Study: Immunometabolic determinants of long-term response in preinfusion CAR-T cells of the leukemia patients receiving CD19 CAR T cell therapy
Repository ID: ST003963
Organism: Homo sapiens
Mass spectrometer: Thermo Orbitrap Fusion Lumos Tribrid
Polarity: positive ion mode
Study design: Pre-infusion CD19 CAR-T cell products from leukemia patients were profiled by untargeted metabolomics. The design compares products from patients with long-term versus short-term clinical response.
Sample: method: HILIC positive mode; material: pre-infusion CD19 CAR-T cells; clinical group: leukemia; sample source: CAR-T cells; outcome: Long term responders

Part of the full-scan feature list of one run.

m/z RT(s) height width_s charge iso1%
314.9058 533 1.2e5 9 - -
380.9235 533 1.0e5 11 - -
422.9050 533 1.0e5 12 - -
123.0553 533 5.1e5 8 - -
188.1395 533 1.5e5 6 - -
386.9494 533 1.1e5 14 - -
111.0552 534 2.6e5 5 - -
362.9129 534 9.9e4 13 - -
83.0603 535 5.6e5 6 - -
124.0869 535 3.4e5 5 - -
137.0709 535 1.3e5 16 - -
124.0523 536 5.7e5 5 - -
346.0411 536 4.0e5 5 - -
112.0505 536 3.7e5 7 - -
293.9075 536 3.2e5 14 - -
293.0981 536 3.2e5 6 1 12
249.1082 536 1.9e5 4 - -
346.0095 536 1.2e5 6 - -
227.1140 536 1.1e5 5 - -
134.0448 536 7.8e5 7 1 4
129.1022 536 4.7e5 19 - -
175.1077 536 9.2e4 24 - -
90.0913 537 5.4e5 17 - -
96.0443 537 5.0e5 3 - -
132.1019 537 2.2e5 28 - -
262.9070 537 1.9e5 11 - -
115.0501 537 9.6e4 127 - -
180.0881 537 9.3e4 3 - -
386.0472 540 6.0e5 4 1 12
127.0866 540 4.5e5 29 1 7
113.0709 540 3.9e5 49 - -
152.0567 540 3.7e5 5 - -
101.1073 540 3.0e5 67 - -
80.1309 540 2.6e5 30 - -
143.0815 540 2.5e5 86 - -
268.1041 540 2.0e5 69 - -
275.9346 540 1.8e5 18 - -
88.0757 540 1.5e5 118 - -
189.1234 540 1.4e5 37 - -
72.0443 540 1.2e5 84 - -
137.0588 540 1.1e5 38 - -
141.1022 540 9.9e4 36 - -
178.0724 540 9.0e4 24 - -
161.0920 540 9.0e4 83 - -
87.0917 540 7.9e5 6 - -
95.0603 540 3.0e5 114 - -
114.0913 540 1.7e5 128 - -
215.1390 540 1.5e5 34 - -
396.0551 540 1.3e5 4 - -
185.0922 540 1.0e5 41 - -
188.0918 541 2.3e5 8 - -
179.0927 541 8.8e4 6 - -
83.0603 542 5.9e5 11 - -
81.0447 542 3.1e5 75 - -
197.1033 542 1.2e5 3 - -
74.0964 542 8.3e5 6 - -
87.0916 542 7.8e5 5 1 6
97.0760 542 3.5e5 22 - -
85.0760 542 2.4e5 15 - -
143.1179 542 1.7e5 48 - -
87.0440 542 1.6e5 24 - -
111.0916 542 1.5e5 38 - -
141.0658 542 1.3e5 118 - -
72.0807 542 1.3e5 64 - -
126.0662 542 1.1e5 36 - -
196.1191 542 1.1e5 8 - -
110.0712 542 1.1e5 29 - -
174.0761 543 4.1e5 4 - -
492.1559 543 3.6e5 5 1 20
161.0444 543 2.5e5 3 - -
103.0390 543 2.5e5 3 - -
80.0494 543 2.4e5 108 - -
143.0339 543 1.8e5 3 - -
755.1758 543 1.8e5 3 - -
214.0921 543 1.8e5 3 - -
344.1188 543 1.4e5 7 - -
506.1715 543 1.4e5 3 - -
734.2557 543 1.3e5 4 - -
328.1238 543 1.2e5 3 - -
163.0601 543 1.1e5 5 - -
113.0233 543 1.1e5 5 - -
341.1079 544 9.9e5 3 1 13
397.0743 544 9.3e5 4 1 15
183.0530 544 8.9e5 14 1 4
124.0523 544 6.7e5 8 - -
123.0553 544 5.7e5 12 - -
252.0198 544 4.3e5 11 - -
300.1292 544 4.3e5 3 - -
73.0284 544 3.6e5 3 - -
295.1025 544 2.7e5 3 - -
404.1765 544 2.5e5 4 - -
761.1923 544 2.5e5 3 1 33
773.1485 544 2.4e5 4 - -
265.0919 544 2.2e5 3 - -
374.1296 544 2.1e5 4 - -
415.0382 544 1.8e5 4 - -
390.1604 544 1.4e5 3 - -
365.1267 544 1.1e5 5 - -
156.0420 544 1.1e5 8 - -
417.1719 544 1.1e5 3 - -
775.1450 544 1.0e5 4 - -
282.1185 544 1.0e5 3 - -
95.2742 544 1.0e5 4 - -
468.0569 544 9.5e4 3 - -
305.0845 545 5.0e5 6 1 12
513.0150 545 3.5e5 6 1 17
228.0198 545 2.8e5 10 - -
210.9931 545 2.5e5 10 - -
276.1192 545 1.9e5 4 - -
582.0609 545 1.3e5 3 - -
103.0866 545 1.0e5 44 - -
335.0950 545 9.4e5 7 1 13
403.0824 545 6.9e5 5 1 15
501.0590 545 3.0e5 6 - -
479.0647 545 1.9e5 4 - -
495.0421 545 1.6e5 6 - -
379.0850 545 1.5e5 3 - -
122.0812 545 1.4e5 15 - -
465.1037 545 1.0e5 7 - -
114.0549 545 9.9e4 43 - -
239.1061 545 9.9e4 5 - -
99.0552 546 3.2e5 79 - -
137.0821 546 2.0e5 5 - -
151.0965 546 1.5e5 100 - -
112.0869 546 9.6e4 9 - -
124.0523 547 6.1e5 10 - -
489.1145 547 2.7e5 4 - -
229.0039 547 1.6e5 11 - -
288.2534 547 1.2e5 31 - -
608.0890 547 8.4e5 3 1 18
147.1129 547 5.4e5 7 - -
96.0443 547 4.7e5 3 - -
204.0866 547 3.3e5 4 - -
335.0739 547 3.2e5 3 - -
630.0706 547 3.1e5 3 1 24
176.1224 547 2.7e5 6 - -
165.0509 547 2.4e5 4 - -
164.0083 547 2.4e5 12 - -
138.0549 547 2.4e5 4 - -
156.0768 547 2.1e5 14 - -
327.0083 547 1.9e5 107 - -
130.0975 547 1.9e5 6 - -
426.9914 547 1.9e5 3 - -
116.0706 547 1.7e5 19 - -
186.0762 547 1.7e5 4 - -
144.0656 547 1.3e5 5 - -
159.9700 547 1.2e5 4 - -
84.0807 547 1.1e5 6 - -
283.0456 547 9.9e4 5 - -
130.0862 549 2.0e5 8 - -
447.0677 549 6.2e5 5 1 13
246.1562 549 1.1e5 7 - -
324.0593 550 6.2e5 5 1 9
112.0505 550 3.1e5 7 - -
346.0412 551 3.0e5 4 - -
129.1022 552 3.7e5 10 - -
133.0971 552 1.1e5 6 - -
428.0367 553 5.4e5 11 - -
293.9075 553 2.0e5 10 - -
322.0706 553 1.8e5 3 - -
450.0187 553 9.9e4 10 - -
262.9070 553 1.7e5 7 - -
100.0631 553 1.2e5 6 - -
324.9283 555 1.2e5 6 - -
124.0869 556 9.0e5 3 - -
277.1032 556 2.2e5 3 - -
140.0818 556 1.4e5 3 - -
197.1033 556 1.2e5 2 - -
122.0713 556 1.1e5 3 - -
137.0821 556 9.8e4 3 - -
405.0095 557 5.1e5 4 1 11
584.0886 557 1.5e5 4 1 21
589.0438 557 1.0e5 4 - -
426.9914 558 1.2e5 4 - -
142.9386 559 1.5e5 5 - -
115.0865 560 9.4e5 10 - -
206.0553 560 5.0e5 13 1 7
83.0603 560 4.8e5 4 - -
96.0443 560 4.5e5 10 - -
129.1022 560 3.9e5 4 - -
262.0507 560 3.3e5 16 - -
111.0552 560 2.4e5 7 - -
356.0758 560 1.4e5 3 - -
444.0316 560 9.3e4 4 - -
304.0228 560 9.3e4 4 - -
87.0917 562 4.6e5 3 - -
74.0964 563 5.4e5 8 - -
124.0523 565 5.1e5 5 - -
123.0553 565 4.7e5 6 - -
87.0917 565 4.0e5 3 - -
399.1444 565 1.1e5 6 - -
87.0917 568 3.7e5 3 - -
115.0865 570 5.0e5 2 - -
97.0759 571 1.8e5 3 - -
100.0631 572 1.4e5 3 - -
83.0603 575 4.2e5 4 - -
96.0443 575 3.8e5 5 - -
217.1048 575 1.5e5 4 - -
152.0474 576 6.6e5 5 - -
90.0913 576 5.9e5 5 - -
228.0198 576 5.0e5 4 - -
262.0507 576 3.7e5 5 - -
111.0553 576 3.5e5 4 - -
101.1073 576 2.9e5 5 - -
537.1657 576 2.2e5 4 - -
154.0444 576 2.1e5 6 - -
202.9941 576 1.8e5 6 - -
123.0804 576 1.7e5 5 - -
288.2534 576 1.6e5 4 - -
538.1631 576 1.6e5 4 - -
114.0549 576 1.3e5 4 - -
194.1176 576 1.3e5 5 - -
274.2742 576 1.2e5 6 - -
98.9841 576 1.1e5 4 - -
427.0952 576 1.1e5 4 - -
141.1022 576 1.0e5 4 - -
326.0143 576 9.6e4 3 - -
611.1846 576 9.6e4 6 - -
119.0604 576 9.3e4 4 - -
183.1017 576 9.2e4 6 - -
169.0859 576 9.0e4 5 - -
175.1190 576 8.9e4 4 - -
124.0524 576 1.0e6 4 - -
381.1003 576 9.6e5 4 1 12
123.0553 576 8.4e5 4 - -
252.0198 576 8.1e5 5 1 7
87.0917 576 7.6e5 8 - -
142.9481 576 5.0e5 4 - -
127.0866 576 4.5e5 5 - -
210.9931 576 4.4e5 5 - -
142.0264 576 3.8e5 6 - -
262.9070 576 3.5e5 4 - -
104.0706 576 3.4e5 5 - -
156.0768 576 3.0e5 6 - -
428.0367 576 2.9e5 4 - -
99.0553 576 2.9e5 5 - -
125.0709 576 2.8e5 6 1 7
218.9843 576 2.6e5 6 - -
236.9571 576 2.4e5 4 - -
275.9346 576 2.4e5 4 - -
293.9075 576 2.4e5 4 - -
122.0812 576 2.0e5 6 - -
167.0896 576 2.0e5 6 - -
141.9833 576 1.7e5 6 - -
324.9283 576 1.7e5 5 - -
332.8851 576 1.6e5 5 - -
137.0709 576 1.6e5 6 - -
151.0965 576 1.5e5 8 - -
164.0083 576 1.5e5 5 - -
185.0921 576 1.4e5 6 - -
104.9923 576 1.3e5 5 - -
237.9790 576 1.3e5 6 - -
354.8669 576 1.2e5 6 - -
97.0396 576 1.1e5 4 - -
348.0704 576 1.1e5 4 - -
148.0606 576 1.1e5 5 - -
195.9683 576 1.0e5 4 - -
376.1449 576 9.5e4 5 - -
139.0502 576 9.3e4 6 - -
161.0920 576 9.3e4 6 - -
371.1013 576 9.1e4 4 - -
177.9578 577 1.0e5 4 - -
229.0038 578 2.4e5 5 - -
186.9935 578 1.1e5 8 - -
613.1583 578 9.4e4 4 - -
140.0818 579 1.7e5 3 - -
197.1034 579 1.3e5 3 - -
163.0977 579 1.1e5 2 - -
179.0927 579 9.9e4 4 - -
123.0553 583 8.4e5 6 - -
87.0917 583 6.7e5 2 - -
96.0443 584 4.5e5 2 - -
74.0964 585 8.2e5 3 - -
123.0403 585 2.7e5 14 - -
300.9841 585 2.4e5 19 - -
247.0939 585 2.0e5 5 - -
379.9160 586 2.3e5 26 - -
334.9181 586 1.2e5 20 - -
221.0173 586 1.1e5 14 - -
266.0361 586 8.0e5 12 - -
183.0616 586 6.8e5 17 - -
307.0628 586 6.3e5 12 1 24
284.0467 586 5.2e5 12 - -
143.0357 586 4.4e5 17 - -
357.9341 586 4.4e5 21 1 17
345.0183 586 3.7e5 12 1 28
282.0137 586 3.4e5 16 1 19
223.9989 586 3.2e5 18 - -
303.9920 586 3.2e5 11 1 26
277.9677 586 3.2e5 14 - -
160.0455 586 2.9e5 16 - -
414.8846 586 2.9e5 18 - -
138.0274 586 2.5e5 15 - -
316.9075 586 2.1e5 21 - -
319.9695 586 1.5e5 16 - -
286.0442 586 1.5e5 11 - -
477.8801 586 1.4e5 8 - -
359.9584 586 1.2e5 12 - -
275.0250 586 1.2e5 19 - -
344.9684 586 1.0e5 12 - -
323.0040 586 9.5e4 5 - -
479.0647 586 8.8e4 18 - -
87.0916 587 6.9e5 4 - -
90.0913 587 5.3e5 54 - -
202.0562 587 3.5e5 16 - -
104.0706 587 3.5e5 54 - -
111.0552 587 3.2e5 8 - -
240.0120 587 2.5e5 20 1 15
420.9303 587 1.9e5 15 - -
301.9828 587 1.9e5 16 - -
307.0129 587 1.7e5 12 - -
282.9885 587 1.2e5 19 - -
360.8714 587 9.6e4 29 - -
96.0443 587 4.5e5 4 - -
299.9866 587 3.8e5 17 - -
268.0336 587 2.0e5 10 - -
220.9673 587 1.3e5 23 - -
338.8894 587 1.2e5 26 - -
161.9799 587 9.2e4 13 - -
127.0865 588 4.1e5 6 - -
281.9391 588 3.2e5 26 - -
243.9834 588 2.9e5 25 - -
322.0026 588 2.5e5 12 - -
382.9742 588 2.5e5 13 1 34
125.0251 588 2.4e5 18 - -
267.0374 588 2.2e5 12 - -
179.9908 588 2.0e5 14 - -
267.0478 588 1.7e5 12 - -
341.9477 588 1.3e5 15 - -
324.0152 588 1.3e5 15 - -
260.9581 588 1.3e5 22 - -
279.0500 588 1.0e5 16 - -
185.0591 588 1.0e5 13 - -
126.1365 588 4.0e5 66 - -
125.0709 588 3.1e5 36 - -
167.0896 588 2.1e5 119 - -
129.1022 589 4.7e5 25 - -
285.0480 589 1.4e5 13 - -
113.0708 589 3.5e5 8 - -
166.0546 589 2.7e5 18 - -
202.0002 589 1.7e5 37 - -
96.0443 590 4.9e5 7 - -
247.0041 590 1.7e5 15 - -
87.0916 591 7.1e5 4 1 5
98.0712 591 2.5e5 4 - -
165.0009 591 1.6e5 16 - -
177.9808 591 1.2e5 85 - -
83.0603 592 4.9e5 31 - -
123.0553 592 9.6e5 8 - -
122.0812 592 1.6e5 39 - -
261.9546 592 1.3e5 23 - -
74.0964 594 7.6e5 4 - -
87.0916 594 6.6e5 4 - -
98.0712 595 3.5e5 2 - -
428.0368 597 1.9e5 45 - -
98.0712 598 5.7e5 2 - -
124.0869 598 2.5e5 6 - -
123.0553 600 9.5e5 5 - -
200.0046 600 1.9e5 90 - -
121.0841 600 1.2e5 134 - -
322.9157 600 9.0e4 28 - -
96.0443 600 4.7e5 5 - -
87.0916 601 6.8e5 2 - -
229.0039 602 1.5e5 89 - -
87.0916 603 7.5e5 7 - -
96.0443 603 5.1e5 5 - -
436.8663 603 1.1e5 31 - -
228.0198 605 2.7e5 43 - -
381.1005 609 2.5e5 43 - -
98.0712 610 2.4e5 3 - -
96.0443 610 4.6e5 6 - -
87.0917 611 7.7e5 4 1 6
126.0549 611 3.7e5 31 - -
137.0709 611 1.5e5 32 - -
129.1022 612 4.2e5 6 - -
111.0552 612 3.4e5 32 - -
293.9076 613 1.9e5 73 - -
74.0964 615 6.5e5 10 - -
129.1022 615 4.7e5 14 - -
87.0917 616 7.6e5 6 - -
96.0443 616 4.9e5 4 - -
98.0712 618 7.0e5 3 - -
124.0869 618 4.0e5 4 - -
236.9571 619 2.8e5 83 - -
74.0964 620 6.1e5 4 - -
127.0866 621 4.5e5 45 - -
83.0603 622 4.4e5 5 - -
96.0443 623 4.8e5 6 - -
289.9807 625 1.0e5 42 - -
83.0603 627 4.1e5 2 - -
98.0712 628 9.2e5 4 - -
96.0443 629 4.7e5 4 - -
129.1022 629 4.3e5 6 - -
124.0869 631 4.0e5 6 - -
98.0712 632 8.1e5 5 - -
74.0964 635 5.3e5 4 - -
83.0603 635 4.1e5 9 - -
129.1022 636 4.4e5 4 - -
74.0964 638 5.5e5 4 - -
83.0603 638 4.6e5 3 - -
